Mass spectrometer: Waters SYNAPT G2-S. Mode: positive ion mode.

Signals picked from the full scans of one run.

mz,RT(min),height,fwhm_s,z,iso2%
255.211,8.01,9.3e2,16,-,-
126.960,8.01,8.8e2,98,-,-
138.981,8.01,3.2e2,25,-,-
145.982,8.01,2.6e2,28,-,-
116.962,8.01,2.6e2,48,-,-
125.971,8.01,2.6e2,40,-,-
142.985,8.01,2.3e2,60,-,-
351.214,8.09,1.6e3,25,-,-
436.344,8.09,1.4e3,33,-,-
175.133,8.09,1.2e3,15,-,-
309.202,8.09,5.2e2,20,-,-
167.987,8.09,4.3e2,84,-,-
220.935,8.09,3.8e2,56,-,-
280.097,8.09,3.4e2,41,-,-
250.178,8.09,3.3e2,41,-,-
333.202,8.09,2.7e2,56,-,-
189.113,8.09,2.5e2,20,-,-
283.188,8.09,2.5e2,23,-,-
331.186,8.09,1.9e2,36,-,-
124.965,8.15,1.7e3,105,-,-
100.510,8.15,7.4e2,80,-,-
133.932,8.15,3.0e2,48,-,-
275.163,8.15,2.7e2,40,-,-
134.068,8.15,2.0e2,41,-,-
249.183,8.21,1.2e3,20,-,-
325.198,8.21,8.6e2,20,-,-
193.132,8.21,3.9e2,40,-,-
367.243,8.21,3.6e2,28,-,-
186.118,8.21,2.1e2,36,-,-
178.122,8.21,2.0e2,23,-,-
251.162,8.21,2.0e2,40,-,-
321.204,8.29,1.1e3,20,-,-
133.064,8.29,1.0e3,216,-,-
174.090,8.29,4.5e2,33,-,-
305.156,8.29,3.4e2,49,-,-
317.206,8.29,3.3e2,48,-,-
195.121,8.29,2.4e2,32,-,-
215.088,8.29,2.3e2,49,-,-
165.991,8.34,7.4e2,96,-,-
329.208,8.34,4.8e2,45,-,-
383.306,8.34,4.0e2,23,-,-
121.041,8.34,3.0e2,40,-,-
191.105,8.34,2.7e2,64,-,-
321.240,8.34,2.7e2,61,-,-
383.310,8.42,6.1e2,20,-,-
291.192,8.42,3.2e2,28,-,-
136.113,8.42,2.7e2,41,-,-
263.199,8.48,8.7e2,16,-,-
293.208,8.48,6.2e2,57,-,-
105.034,8.56,7.4e2,53,-,-
185.889,8.56,2.6e2,48,-,-
125.071,8.56,2.6e2,56,-,-
136.062,8.56,2.4e2,40,-,-
395.241,8.62,1.5e3,15,-,-
625.363,8.62,1.2e3,17,-,-
385.178,8.68,1.5e3,49,-,-
271.152,8.68,1.3e3,288,-,-
221.139,8.68,5.0e2,29,-,-
711.432,8.76,1.5e3,15,-,-
277.214,8.76,1.3e3,20,-,-
319.225,8.76,6.5e2,57,-,-
133.086,8.76,5.3e2,29,-,-
349.234,8.82,8.2e2,29,-,-
537.304,8.82,5.8e2,41,-,-
177.113,8.82,5.7e2,121,-,-
550.431,8.90,1.4e3,29,1,-
254.142,8.90,5.9e2,32,-,-
634.870,8.90,3.5e2,40,-,-
345.237,8.96,1.5e3,17,-,-
291.230,8.96,1.4e3,32,-,-
343.221,8.96,8.0e2,24,-,-
284.813,8.96,4.9e2,70,-,-
707.483,8.96,4.2e2,40,-,-
592.813,9.04,7.7e2,54,-,-
322.866,9.04,3.8e2,24,-,-
524.825,9.10,5.4e2,65,-,-
317.119,9.10,5.3e2,24,-,-
253.877,9.10,3.1e2,56,-,-
259.168,9.10,2.4e2,35,-,-
773.670,9.16,9.2e2,20,-,-
313.236,9.16,7.4e2,54,-,-
216.922,9.16,6.3e2,88,-,-
307.225,9.16,6.1e2,35,-,-
634.876,9.16,5.9e2,68,-,-
128.954,9.16,5.0e2,85,-,-
614.481,9.16,4.9e2,28,-,-
770.850,9.16,3.9e2,37,-,-
446.887,9.16,3.9e2,116,-,-
689.562,9.16,3.7e2,33,-,-
291.193,9.16,2.9e2,43,-,-
561.395,9.24,1.6e3,20,-,-
399.212,9.24,9.9e2,17,-,-
242.848,9.24,7.0e2,45,-,-
157.084,9.24,7.0e2,37,-,-
388.850,9.24,6.9e2,69,-,-
207.098,9.24,3.8e2,60,-,-
617.510,9.24,3.7e2,20,-,-
325.198,9.24,3.5e2,68,-,-
290.074,9.24,3.4e2,25,-,-
336.838,9.24,3.2e2,76,-,-
379.245,9.24,3.1e2,20,-,-
774.662,9.29,1.4e3,36,-,-
195.123,9.29,9.6e2,17,-,-
622.470,9.29,8.3e2,25,-,-
445.293,9.29,7.8e2,17,-,-
838.694,9.29,6.4e2,28,-,-
185.115,9.29,6.3e2,177,-,-
220.112,9.29,5.7e2,145,-,-
498.900,9.29,5.6e2,65,-,-
523.469,9.29,4.8e2,33,-,-
699.575,9.29,4.2e2,28,1,-
377.265,9.29,4.0e2,28,-,-
310.835,9.29,3.8e2,40,-,-
585.483,9.29,3.5e2,48,-,-
295.150,9.29,3.3e2,56,-,-
224.030,9.29,2.7e2,49,-,-
414.775,9.29,2.4e2,25,-,-
261.110,9.37,1.7e3,175,1,-
213.147,9.37,1.1e3,62,-,-
243.120,9.37,8.4e2,212,-,-
826.688,9.37,7.9e2,25,-,-
185.889,9.37,7.5e2,68,-,-
566.886,9.37,7.4e2,61,-,-
346.787,9.37,6.9e2,85,-,-
664.515,9.37,6.9e2,36,-,-
702.861,9.37,5.8e2,61,-,-
135.003,9.37,5.8e2,77,-,-
294.939,9.37,5.4e2,60,-,-
285.203,9.37,4.9e2,96,-,-
420.883,9.37,4.8e2,100,-,-
291.157,9.37,4.5e2,32,-,-
166.085,9.37,4.2e2,60,-,-
299.109,9.37,3.7e2,84,-,-
279.157,9.37,3.5e2,36,-,-
430.913,9.43,1.6e3,113,-,-
301.075,9.43,1.3e3,176,1,-
200.863,9.43,9.2e2,60,-,-
456.837,9.43,6.8e2,69,-,-
352.897,9.43,6.3e2,48,-,-
319.262,9.43,6.0e2,28,-,-
841.669,9.43,5.5e2,68,1,-
391.282,9.43,5.1e2,36,-,-
673.591,9.43,4.7e2,43,-,-
442.298,9.43,4.7e2,36,-,-
305.156,9.43,4.0e2,63,-,-
178.123,9.43,3.8e2,56,-,-
488.871,9.43,3.7e2,33,-,-
192.138,9.43,2.8e2,36,-,-
320.863,9.51,1.3e3,81,-,-
174.128,9.51,1.2e3,263,-,-
339.251,9.51,1.1e3,28,-,-
242.926,9.51,1.1e3,65,-,-
663.456,9.51,9.8e2,31,-,-
794.717,9.51,9.4e2,32,-,-
658.510,9.51,8.8e2,20,-,-
175.132,9.51,8.1e2,100,-,-
373.234,9.51,6.6e2,16,-,-
407.277,9.51,5.5e2,28,-,-
689.535,9.51,4.7e2,33,-,-
226.159,9.51,4.6e2,76,-,-
268.851,9.51,4.3e2,45,-,-
338.107,9.51,3.9e2,36,-,-
615.491,9.51,3.3e2,49,-,-
673.499,9.51,2.7e2,28,-,-
261.131,9.57,1.0e3,263,-,-
437.288,9.57,8.8e2,12,-,-
377.324,9.57,8.2e2,40,-,-
691.512,9.57,7.8e2,28,-,-
335.254,9.57,6.2e2,25,-,-
673.584,9.57,5.5e2,45,1,-
138.056,9.57,4.3e2,76,-,-
190.133,9.57,3.5e2,48,-,-
167.118,9.57,3.5e2,89,-,-
265.141,9.57,3.2e2,105,-,-
299.147,9.57,2.8e2,87,-,-
376.319,9.63,1.4e3,20,-,-
245.100,9.63,9.0e2,148,-,-
350.254,9.63,8.4e2,140,-,-
218.108,9.63,8.4e2,99,-,-
812.679,9.63,5.3e2,135,-,-
282.279,9.63,4.4e2,53,-,-
787.602,9.63,4.1e2,28,-,-
106.951,9.63,3.6e2,108,-,-
705.518,9.63,3.4e2,25,-,-
295.185,9.63,3.2e2,31,-,-
135.092,9.63,2.6e2,33,-,-
800.683,9.71,1.7e3,44,1,-
668.616,9.71,1.2e3,21,-,-
282.222,9.71,1.2e3,20,-,-
215.089,9.71,7.0e2,88,-,-
317.136,9.71,5.6e2,168,-,-
332.330,9.71,5.5e2,96,-,-
333.276,9.71,5.1e2,23,-,-
228.269,9.71,4.0e2,88,-,-
273.129,9.71,3.5e2,40,-,-
703.555,9.71,3.5e2,31,-,-
611.183,9.71,3.2e2,36,-,-
258.279,9.71,2.9e2,32,-,-
270.978,9.71,2.9e2,28,-,-
172.112,9.71,2.7e2,20,-,-
